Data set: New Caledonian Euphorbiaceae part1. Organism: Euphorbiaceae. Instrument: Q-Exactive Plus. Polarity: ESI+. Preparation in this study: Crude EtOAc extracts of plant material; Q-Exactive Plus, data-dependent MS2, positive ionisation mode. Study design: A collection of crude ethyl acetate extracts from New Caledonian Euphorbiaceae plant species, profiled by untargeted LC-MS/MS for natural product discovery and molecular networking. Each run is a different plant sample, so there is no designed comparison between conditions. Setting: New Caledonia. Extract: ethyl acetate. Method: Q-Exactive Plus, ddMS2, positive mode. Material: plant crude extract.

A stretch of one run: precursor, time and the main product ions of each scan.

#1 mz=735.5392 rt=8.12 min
{"mass": [605.4021,606.4060,365.2659,421.2925,493.3128,366.2710,535.3566,207.0995,422.2942], "I": [999,215,187,131,32,24,22,21,20]}

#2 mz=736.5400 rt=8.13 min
{"mass": [605.4022,606.4055,365.2661,421.2922,366.2687,607.4084,422.2955,207.0985,493.3136,263.1255,95.0860,475.3036], "I": [999,617,243,173,81,72,66,42,39,29,25,23]}

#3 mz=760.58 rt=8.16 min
{"mass": [184.0732,86.0968,185.0767,124.9998,60.0814], "I": [999,138,105,53,35]}

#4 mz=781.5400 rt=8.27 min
{"mass": [745.5587,746.5620,365.2664,184.0733,421.2923,403.2829,347.2551,645.4708,615.4597], "I": [999,324,114,74,67,34,32,32,30]}

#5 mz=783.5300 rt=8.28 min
{"mass": [746.5620,745.5587,184.0733,747.5652,365.2661,421.2926,86.0969,366.2697,748.5669,347.2559,422.2963,615.4589,616.4615,403.2833,646.4745,125.0001,348.2611,645.4692], "I": [999,915,493,399,162,83,68,59,52,45,43,37,34,30,29,29,23,23]}

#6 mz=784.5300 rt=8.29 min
{"mass": [746.5624,745.5588,747.5657,184.0733,365.2664,748.5677,421.2927,366.2696,86.0969,422.2957,403.2827,347.2564,348.2592,615.4581,367.2721,616.4639,125.0003,95.0862], "I": [999,986,604,598,300,164,153,150,92,79,68,66,42,40,34,34,29,22]}

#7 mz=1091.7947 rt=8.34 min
{"mass": [929.6690,717.5275,365.2664,615.4234,337.2350,587.3907,930.6719,789.5488,718.5312,845.6110,547.3970,616.4254,831.5969,859.6285,588.3941,81.0692,645.4334,463.3024], "I": [999,813,479,477,471,406,309,253,169,97,91,85,80,67,61,61,59,59]}

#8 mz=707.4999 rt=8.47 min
{"mass": [347.2561,671.5230,653.5126,348.2592,707.4915,672.5257,81.0704,654.5058,95.0861,184.0742,329.2455,83.0858], "I": [999,414,152,133,116,93,43,41,34,22,22,20]}

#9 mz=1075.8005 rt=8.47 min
{"mass": [733.5234,1075.8010,761.5545,717.5286,365.2668,381.2613,734.5269,745.5596,337.2353,353.2302,718.5306,762.5585,95.0846,81.0692,746.5624,109.1001,405.2990,421.2917], "I": [999,586,508,453,262,244,231,227,147,130,124,121,93,77,69,43,42,39]}

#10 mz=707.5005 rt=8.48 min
{"mass": [347.2562,671.5230,348.2599,672.5261,653.5156,654.5136,673.5259,547.3984,95.0860], "I": [999,332,253,245,70,55,35,26,24]}

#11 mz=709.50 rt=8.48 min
{"mass": [347.2561,348.2597,671.5236,672.5274,673.5298,547.3982,653.5146,654.5145,407.2764,349.2621,138.0291], "I": [999,448,314,275,95,91,89,85,63,46,22]}

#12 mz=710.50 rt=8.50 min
{"mass": [347.2559,348.2589,547.3968,671.5223,672.5269,548.4005,60.0451,349.2615,673.5277,81.0704,235.1300,83.0859,407.2787,67.0549,95.0858,654.5128,109.1021,121.1014], "I": [999,479,418,275,267,251,143,121,111,76,65,37,36,35,30,28,27,25]}

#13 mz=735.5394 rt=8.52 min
{"mass": [573.4128,574.4163,235.1306,433.2934,291.1565,85.0764,81.0703,95.0859,211.0581,699.5128,339.2891,138.0289,717.5255], "I": [999,220,125,72,68,58,36,35,33,31,26,26,25]}

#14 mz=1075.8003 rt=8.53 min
{"mass": [733.5225,1075.7996,761.5537,717.5279,381.2610,365.2665,734.5255,745.5593,337.2348,762.5575,718.5317,353.2300,95.0846,746.5615,81.0692,405.2969,421.2929,113.0961], "I": [999,592,545,434,331,260,247,193,169,146,98,95,80,65,64,46,44,40]}

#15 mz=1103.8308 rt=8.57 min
{"mass": [761.5532,745.5585,365.2661,1103.8307,762.5568,381.2607,746.5618,95.0844,405.2979,81.0689,366.2697,760.5453,109.0997,421.2924,93.0687,615.4607,631.4503,99.0792], "I": [999,506,364,358,219,171,130,63,55,52,39,37,29,29,28,27,24,24]}

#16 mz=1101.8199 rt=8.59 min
{"mass": [759.5389,745.5598,629.4399,365.2666,1101.8176,971.7166,379.2459,760.5424,746.5633,615.4213,630.4437,972.7189,95.0843,81.0689,405.2979,741.5285,366.2704,249.1463], "I": [999,851,743,666,401,385,337,213,181,139,135,129,106,94,90,77,63,61]}

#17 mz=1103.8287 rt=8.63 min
{"mass": [761.5526,745.5584,1103.8297,365.2659,746.5621,762.5563,381.2606,760.5410,630.4412,95.0843,629.4395,366.2692,972.7187,973.7241,747.5646,759.5388,81.0689,631.4480], "I": [999,522,471,438,278,241,192,170,147,100,97,95,90,81,79,72,70,69]}

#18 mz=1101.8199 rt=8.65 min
{"mass": [759.5380,745.5586,365.2662,1101.8162,629.4391,379.2457,760.5410,746.5628,971.7154,659.4498,405.2972,95.0843,81.0688,761.5536,335.2559,109.0995,366.2694,615.4407], "I": [999,701,421,383,227,227,224,147,131,123,77,73,58,55,51,45,42,41]}

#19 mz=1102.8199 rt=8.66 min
{"mass": [745.5586,761.5529,759.5381,365.2662,760.5410,746.5621,381.2606,1102.8177,379.2451,629.4387,95.0848,366.2700,81.0693,659.4480,405.2974,972.7227,321.2411,630.4432], "I": [999,680,619,604,445,343,319,280,195,138,135,105,100,91,91,84,76,74]}

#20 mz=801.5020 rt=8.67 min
{"mass": [727.5479,728.5516,729.5544,347.2557,403.2814,348.2593,627.4562,81.0702,95.0856,404.2838,628.4592], "I": [999,655,181,159,96,41,36,36,30,25,25]}

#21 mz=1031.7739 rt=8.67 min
{"mass": [717.5286,689.4972,1031.7750,337.2353,718.5321,365.2668,690.5010,81.0693,377.2666,745.5585,95.0848,587.4282,113.0964,109.1014,338.2389,93.0692,559.3997,309.2039], "I": [999,551,400,391,237,205,116,76,72,72,60,38,31,31,31,29,26,26]}

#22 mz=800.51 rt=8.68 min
{"mass": [727.5493,728.5520,347.2564,403.2827,729.5585,348.2600,95.0861,404.2856,615.4565,81.0706], "I": [999,540,242,158,98,44,40,39,39,29]}

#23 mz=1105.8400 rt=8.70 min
{"mass": [762.5574,763.5604,746.5627,761.5539,1105.8384,381.2613,365.2664,747.5657,745.5591,95.0845,382.2644,366.2701,81.0691,109.0998,121.0996,93.0688,421.2925,113.0947], "I": [999,434,421,417,336,293,247,196,191,186,162,151,148,81,61,54,47,45]}

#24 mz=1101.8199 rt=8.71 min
{"mass": [629.4395,745.5596,365.2666,759.5391,971.7169,1101.8179,379.2459,972.7188,630.4433,746.5627,760.5414,95.0847,249.1459,81.0692,405.2979,366.2692,761.5531,121.1014], "I": [999,796,695,622,576,340,320,204,200,171,164,106,105,92,73,69,63,44]}

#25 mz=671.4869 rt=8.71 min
{"mass": [583.3979,431.2776,584.4014,211.0578,138.0289,671.4893,487.3404,445.2935,361.2001,247.1308,335.1822,281.1358,267.1204,432.2794,307.1506,95.0858,375.2512,89.0602], "I": [999,472,204,183,136,115,110,86,76,70,61,60,58,57,48,47,44,44]}

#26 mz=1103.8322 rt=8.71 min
{"mass": [761.5537,762.5571,745.5589,381.2612,746.5625,365.2663,1103.8319,95.0846,81.0692,763.5602,382.2647,366.2699,109.1001,747.5660,421.2923,405.2971,631.4501,93.0690], "I": [999,776,430,373,334,334,258,158,113,109,103,91,70,69,60,58,50,48]}

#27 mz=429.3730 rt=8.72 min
{"mass": [81.0704,95.0859,429.3727,411.3618,69.0705,175.1116,165.0910,71.0861,109.1014,57.0706,159.1168,85.1016,107.0858,97.1016,135.1167,393.3520,147.1167,157.1009], "I": [999,869,744,560,537,524,479,451,424,394,393,375,331,289,288,277,252,252]}

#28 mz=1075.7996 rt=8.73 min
{"mass": [761.5540,733.5228,1075.7996,381.2613,717.5277,337.2350,365.2665,762.5566,734.5266,718.5317,95.0859,81.0694,421.2928,382.2649,700.5180,363.2510,338.2388,929.6643], "I": [999,983,734,692,626,262,245,240,235,168,91,80,79,66,46,44,41,38]}

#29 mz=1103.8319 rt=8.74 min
{"mass": [761.5542,745.5594,1103.8317,365.2665,381.2613,762.5571,746.5621,95.0847,81.0693,405.2979,421.2924,631.4523,109.1002,366.2697,382.2649,113.0963,93.0691,363.2501], "I": [999,422,369,258,251,217,98,75,54,49,37,32,31,30,28,22,22,22]}

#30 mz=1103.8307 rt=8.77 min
{"mass": [761.5542,762.5576,745.5595,365.2665,746.5630,381.2613,1103.8319,366.2697,763.5612,95.0847,382.2647,405.2982,81.0693,421.2934,747.5643,113.0950,109.1016,93.0691], "I": [999,767,410,386,304,268,255,105,103,81,77,62,54,41,37,34,33,31]}
